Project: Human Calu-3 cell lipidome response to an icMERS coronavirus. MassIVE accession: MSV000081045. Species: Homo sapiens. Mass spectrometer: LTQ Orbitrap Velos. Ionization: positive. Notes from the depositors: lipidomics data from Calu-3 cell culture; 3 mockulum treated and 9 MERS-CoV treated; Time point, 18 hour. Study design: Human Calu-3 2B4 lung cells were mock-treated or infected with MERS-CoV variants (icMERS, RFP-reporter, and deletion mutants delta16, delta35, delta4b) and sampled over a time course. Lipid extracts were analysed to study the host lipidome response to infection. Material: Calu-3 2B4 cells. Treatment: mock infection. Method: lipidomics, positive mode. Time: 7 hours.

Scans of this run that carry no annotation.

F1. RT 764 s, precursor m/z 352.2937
mass <- c(335.3265, 334.2883, 316.2658, 296.2257, 294.2440, 292.2942, 278.1823, 277.1482, 270.3075, 191.0738)
int <- c(838, 999, 162, 171, 457, 131, 790, 212, 603, 108)

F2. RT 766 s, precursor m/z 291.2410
mass <- c(275.2048, 274.2230, 273.2231, 249.1756, 245.3031, 235.0978, 207.1581, 169.1501, 151.0562, 148.9895)
int <- c(75, 940, 999, 116, 67, 69, 97, 219, 115, 110)

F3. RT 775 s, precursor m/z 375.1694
mass <- c(375.1713, 319.1086, 263.0462)
int <- c(581, 999, 455)

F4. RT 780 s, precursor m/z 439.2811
mass <- c(422.4600, 421.3755, 404.3718, 403.4294, 394.3800, 393.4146, 383.2968, 381.4017, 379.2655, 185.1341)
int <- c(130, 999, 62, 78, 58, 147, 91, 79, 290, 63)

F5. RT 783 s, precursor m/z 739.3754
mass <- c(722.3146, 721.3854, 681.4440, 679.5652, 641.4644, 599.6537, 545.4284, 442.2687, 441.4761, 320.2416)
int <- c(401, 926, 251, 464, 447, 325, 539, 999, 320, 397)

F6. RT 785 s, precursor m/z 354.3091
mass <- c(337.3477, 336.2690, 319.1101, 318.2309, 298.2162, 296.2620, 284.2448, 267.0562, 175.0106, 102.9914)
int <- c(310, 302, 99, 999, 37, 63, 39, 67, 453, 638)

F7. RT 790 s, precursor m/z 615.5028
mass <- c(599.4677, 598.4044, 597.5570, 580.0787, 557.4935, 556.4850, 531.3359, 475.5113, 320.2744, 318.1597)
int <- c(183, 211, 344, 66, 83, 71, 224, 243, 192, 999)

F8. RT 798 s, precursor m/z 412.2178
mass <- c(412.2195, 369.2139, 356.1571, 355.1491, 313.1516, 257.0891)
int <- c(768, 39, 773, 999, 214, 35)

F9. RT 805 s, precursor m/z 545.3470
mass <- c(528.2670, 527.3669, 504.3435, 501.1707, 487.2577, 485.2989, 483.3674, 464.3209, 320.3699, 306.2665)
int <- c(639, 999, 205, 307, 627, 238, 182, 308, 244, 190)

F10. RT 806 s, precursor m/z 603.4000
mass <- c(586.3280, 585.4080, 567.5276, 545.3486, 518.1789, 361.3095)
int <- c(33, 107, 32, 999, 32, 41)

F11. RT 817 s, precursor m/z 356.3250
mass <- c(339.3461, 338.3885, 320.3553, 318.3494, 313.2736, 311.2026, 300.2790, 284.2609, 234.1998, 233.1158)
int <- c(304, 999, 385, 651, 291, 195, 245, 172, 293, 203)

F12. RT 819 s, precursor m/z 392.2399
mass <- c(392.2448, 374.2420, 373.2327, 308.1856, 307.1836, 306.1806, 223.1273, 222.1221, 185.1144)
int <- c(236, 77, 53, 999, 846, 269, 44, 64, 65)

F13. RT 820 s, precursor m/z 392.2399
mass <- c(374.3167, 363.2970, 309.1789, 308.2187, 307.2374, 306.2378, 290.2094, 289.1960, 224.1114)
int <- c(583, 46, 67, 653, 999, 284, 78, 55, 32)

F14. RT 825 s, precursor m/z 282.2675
mass <- c(265.2402, 264.2375, 247.2098, 246.2224, 245.2274)
int <- c(999, 572, 428, 272, 34)

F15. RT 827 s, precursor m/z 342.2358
mass <- c(340.3058, 325.2059, 324.2614, 306.3071, 300.3250, 297.3374, 296.2920, 282.3092, 281.3014, 190.0616)
int <- c(960, 255, 999, 197, 162, 97, 72, 240, 262, 75)

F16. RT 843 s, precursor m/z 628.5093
mass <- c(613.4842, 611.4847, 544.3850, 543.4817, 526.3266, 517.3912, 516.3966, 515.4550, 489.4183, 474.4048)
int <- c(50, 47, 51, 52, 64, 194, 999, 58, 107, 146)

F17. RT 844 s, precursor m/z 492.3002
mass <- c(475.4966, 474.3850, 448.2389, 436.3775, 434.3820, 432.2261, 393.3540, 392.2924, 391.4117, 194.9935)
int <- c(425, 639, 72, 70, 77, 73, 999, 291, 142, 308)

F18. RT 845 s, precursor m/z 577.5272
mass <- c(568.9961, 561.4286, 560.4193, 559.3482, 542.5167, 519.1889, 517.2167, 496.0247, 280.1564, 265.1571)
int <- c(250, 141, 999, 327, 74, 160, 144, 70, 87, 132)

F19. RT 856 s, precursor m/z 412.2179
mass <- c(412.2192, 369.2137, 356.1569, 355.1490, 313.1514, 257.0891)
int <- c(780, 44, 788, 999, 198, 36)

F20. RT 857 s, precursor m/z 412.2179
mass <- c(369.2178, 356.1693, 355.1779, 313.1392)
int <- c(141, 999, 328, 97)

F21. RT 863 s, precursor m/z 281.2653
mass <- c(264.1948, 263.1815, 246.1750, 245.2071, 207.0348, 166.0923, 165.0826)
int <- c(999, 364, 409, 124, 47, 30, 31)

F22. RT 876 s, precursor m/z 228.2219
mass <- c(211.1455, 210.1694, 193.1412, 192.1349, 191.1908)
int <- c(999, 205, 381, 80, 67)

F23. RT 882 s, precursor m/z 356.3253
mass <- c(339.2844, 338.3203, 320.3091, 313.2099, 300.2109, 296.3506, 288.1931, 271.1910, 268.1165, 227.1165)
int <- c(366, 228, 999, 304, 113, 73, 89, 91, 64, 593)

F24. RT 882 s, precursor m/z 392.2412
mass <- c(392.2438, 308.1864, 307.1839, 306.1803)
int <- c(999, 586, 732, 232)

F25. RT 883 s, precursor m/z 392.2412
mass <- c(374.3127, 363.3063, 309.1898, 308.2129, 307.2377, 306.2699, 290.2057, 289.2291)
int <- c(162, 55, 74, 586, 999, 289, 67, 39)

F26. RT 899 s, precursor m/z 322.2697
mass <- c(305.2707, 304.2907, 303.2439, 294.2400, 290.2785, 287.2465, 262.2246, 224.2599, 207.1707, 198.0648)
int <- c(999, 781, 218, 54, 68, 117, 88, 113, 123, 78)

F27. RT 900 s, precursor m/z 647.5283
mass <- c(647.5306, 629.5258, 600.5294, 535.4053, 534.4095, 526.4573, 508.3950, 486.4268, 460.4099, 140.1429)
int <- c(999, 35, 176, 106, 59, 93, 191, 43, 55, 467)

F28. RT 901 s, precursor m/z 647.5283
mass <- c(629.6207, 600.5535, 536.5610, 535.4343, 526.4294, 509.4152, 508.4171, 460.5143, 396.3141, 140.0851)
int <- c(120, 297, 62, 999, 127, 56, 707, 65, 53, 44)

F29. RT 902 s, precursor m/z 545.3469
mass <- c(528.2886, 527.0931, 509.7646, 502.2783, 485.4698, 460.0441, 371.2348, 284.1422, 282.1039, 266.1036)
int <- c(747, 999, 375, 461, 683, 365, 362, 732, 395, 956)

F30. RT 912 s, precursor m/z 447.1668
mass <- c(447.1684, 391.1061, 335.0435, 259.0125, 241.0620, 179.0464, 175.0151, 161.0359)
int <- c(246, 753, 640, 128, 64, 202, 32, 999)

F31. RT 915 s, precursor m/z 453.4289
mass <- c(435.3921, 400.4935, 393.2931, 379.2815, 363.2910, 321.2382, 312.2606, 290.3152, 183.0623, 130.9943)
int <- c(165, 127, 186, 261, 249, 334, 999, 124, 135, 125)

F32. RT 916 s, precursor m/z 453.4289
mass <- c(436.3188, 435.3253, 395.2795, 393.1959, 312.2397, 228.1654, 227.1744, 226.1768, 210.1405, 192.0907)
int <- c(57, 168, 47, 64, 76, 509, 999, 481, 36, 36)

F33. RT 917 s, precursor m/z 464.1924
mass <- c(408.1028, 407.1028, 352.0401, 351.0340, 275.0074, 270.2430, 242.1762, 220.0926, 164.9192, 142.8841)
int <- c(999, 246, 220, 196, 385, 646, 181, 163, 252, 171)

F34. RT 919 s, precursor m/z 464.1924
mass <- c(447.2036, 446.3499, 445.3629, 420.4125, 408.1168, 407.0672, 404.2593, 380.1382, 238.9489)
int <- c(999, 201, 92, 30, 287, 61, 39, 31, 30)

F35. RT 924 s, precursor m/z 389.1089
mass <- c(372.2651, 371.3382, 345.2580, 343.2163, 333.2389, 331.2513, 329.1209, 315.1385, 304.2105, 255.1451)
int <- c(300, 999, 146, 193, 174, 164, 153, 106, 104, 115)

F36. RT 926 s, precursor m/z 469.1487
mass <- c(452.3931, 451.3616, 450.4857, 423.3286, 411.3328, 409.2260, 395.2926, 367.2264, 269.1288, 184.0653)
int <- c(280, 999, 248, 117, 141, 120, 63, 64, 204, 71)

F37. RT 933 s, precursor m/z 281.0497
mass <- c(264.2174, 263.2474, 246.2171, 245.2031, 179.1821, 165.1008, 151.1606)
int <- c(374, 999, 174, 443, 40, 46, 31)

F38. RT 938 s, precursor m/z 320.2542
mass <- c(303.2883, 302.2231, 301.3028, 285.3052, 274.0854, 264.0124, 263.0176, 262.1488, 198.0973, 197.1339)
int <- c(149, 393, 78, 67, 39, 999, 356, 48, 68, 100)

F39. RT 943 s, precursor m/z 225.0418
mass <- c(208.9471, 208.0797, 207.0925, 189.1524, 183.0553, 179.1144, 165.1355, 151.1414, 137.0452, 109.0994)
int <- c(626, 288, 999, 115, 95, 88, 134, 95, 122, 95)

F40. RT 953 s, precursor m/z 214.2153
mass <- c(197.2173, 179.0696, 172.0746, 161.1582, 158.0508, 154.1307, 130.1200, 116.0930, 102.0866, 88.0351)
int <- c(999, 524, 296, 312, 921, 91, 119, 559, 485, 818)

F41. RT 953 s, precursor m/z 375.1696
mass <- c(375.1714, 319.1087, 263.0464)
int <- c(999, 977, 265)

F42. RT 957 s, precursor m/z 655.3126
mass <- c(655.3145, 600.2558, 599.2525, 544.1926, 543.1901, 487.1275, 369.1823, 313.1197, 283.1091, 181.0260)
int <- c(347, 179, 999, 150, 974, 116, 454, 260, 97, 82)

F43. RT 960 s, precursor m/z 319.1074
mass <- c(319.1086, 263.0461)
int <- c(685, 999)

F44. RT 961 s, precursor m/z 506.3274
mass <- c(489.3020, 433.2396, 432.7116, 432.2357, 408.2561, 386.2722, 377.1772, 376.1747, 375.1742, 155.0092)
int <- c(639, 999, 31, 285, 44, 55, 601, 375, 58, 45)

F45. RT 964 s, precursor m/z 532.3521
mass <- c(487.2851, 431.2170)
int <- c(999, 261)

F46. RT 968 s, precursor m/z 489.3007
mass <- c(433.2393, 377.1772, 376.1747, 375.1685, 321.1144, 320.1115, 319.1084, 264.0483, 210.1101)
int <- c(71, 999, 624, 109, 266, 230, 56, 32, 49)

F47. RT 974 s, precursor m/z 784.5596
mass <- c(766.5565, 765.6342, 728.5290, 487.3149, 431.2256, 298.2114, 281.1729, 280.2034, 263.1662, 245.1474)
int <- c(575, 85, 336, 241, 40, 999, 45, 109, 56, 34)

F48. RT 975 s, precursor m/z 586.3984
mass <- c(569.4903, 568.6426, 545.3578, 544.4329, 530.3156, 526.3228, 525.3714, 487.3520, 474.4991, 431.3178)
int <- c(174, 326, 154, 110, 85, 839, 87, 999, 73, 217)

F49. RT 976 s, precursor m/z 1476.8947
mass <- c(1431.3221, 1392.9681, 1270.4844, 1178.7212, 969.4630, 931.2982, 872.2938, 531.2649)
int <- c(109, 506, 528, 210, 999, 355, 272, 323)

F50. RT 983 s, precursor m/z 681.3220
mass <- c(664.5798, 663.3677, 645.3030, 636.0987, 623.5767, 621.2619, 593.3600, 570.4003, 483.4032, 194.9287)
int <- c(135, 297, 67, 79, 259, 136, 76, 68, 64, 999)

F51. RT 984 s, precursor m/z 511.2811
mass <- c(503.3434, 502.6908, 494.3523, 493.3063, 455.2773, 454.2846, 453.3797, 451.3837, 437.3525, 429.2029)
int <- c(241, 462, 831, 999, 520, 603, 362, 492, 191, 181)

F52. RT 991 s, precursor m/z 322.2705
mass <- c(305.2728, 304.2647, 287.3005, 266.0960, 264.2227, 263.2453, 262.0115, 195.8975, 182.1058, 179.0746)
int <- c(762, 999, 69, 51, 73, 163, 108, 54, 58, 56)

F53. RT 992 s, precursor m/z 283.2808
mass <- c(266.2068, 265.1822, 248.2188, 247.1929, 227.0806, 213.1587, 177.0723, 165.0587, 149.0296, 111.0992)
int <- c(999, 785, 649, 393, 129, 61, 80, 53, 53, 52)

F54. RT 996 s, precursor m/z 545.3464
mass <- c(545.3399, 527.3309, 185.0766, 184.0729, 105.1097, 104.1066)
int <- c(145, 90, 175, 999, 69, 371)

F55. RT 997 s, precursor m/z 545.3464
mass <- c(528.4491, 527.3771, 526.3497, 485.2395, 185.0004, 184.0010, 167.9503)
int <- c(40, 999, 202, 592, 72, 249, 33)

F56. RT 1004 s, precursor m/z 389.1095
mass <- c(372.2689, 371.3267, 370.3245, 353.2856, 333.1926, 329.0490, 277.2666, 269.2463, 255.2874, 149.0201)
int <- c(181, 999, 87, 110, 377, 111, 70, 88, 154, 115)

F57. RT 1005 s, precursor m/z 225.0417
mass <- c(211.0077, 209.0283, 208.0311, 207.0792, 197.0956, 184.8886, 182.1537, 165.1278, 165.0545, 105.0330)
int <- c(113, 999, 56, 76, 51, 105, 40, 37, 39, 40)

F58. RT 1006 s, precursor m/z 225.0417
mass <- c(211.0434, 209.0219, 208.2356, 207.1436, 189.1404, 183.1622, 179.2249, 165.1758, 137.0583, 123.1323)
int <- c(80, 999, 162, 566, 57, 49, 42, 55, 43, 51)

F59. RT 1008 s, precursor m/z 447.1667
mass <- c(431.2792, 429.3994, 391.1086, 335.1277, 289.0697, 279.0881, 271.1491, 258.9646, 223.0167, 215.1336)
int <- c(76, 131, 999, 881, 107, 277, 190, 158, 122, 94)

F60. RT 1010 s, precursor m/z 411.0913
mass <- c(396.4266, 395.4509, 394.3765, 393.3459, 392.3603, 355.3012, 354.3568, 350.6669, 299.3198, 216.9789)
int <- c(162, 303, 264, 999, 670, 290, 694, 103, 195, 182)
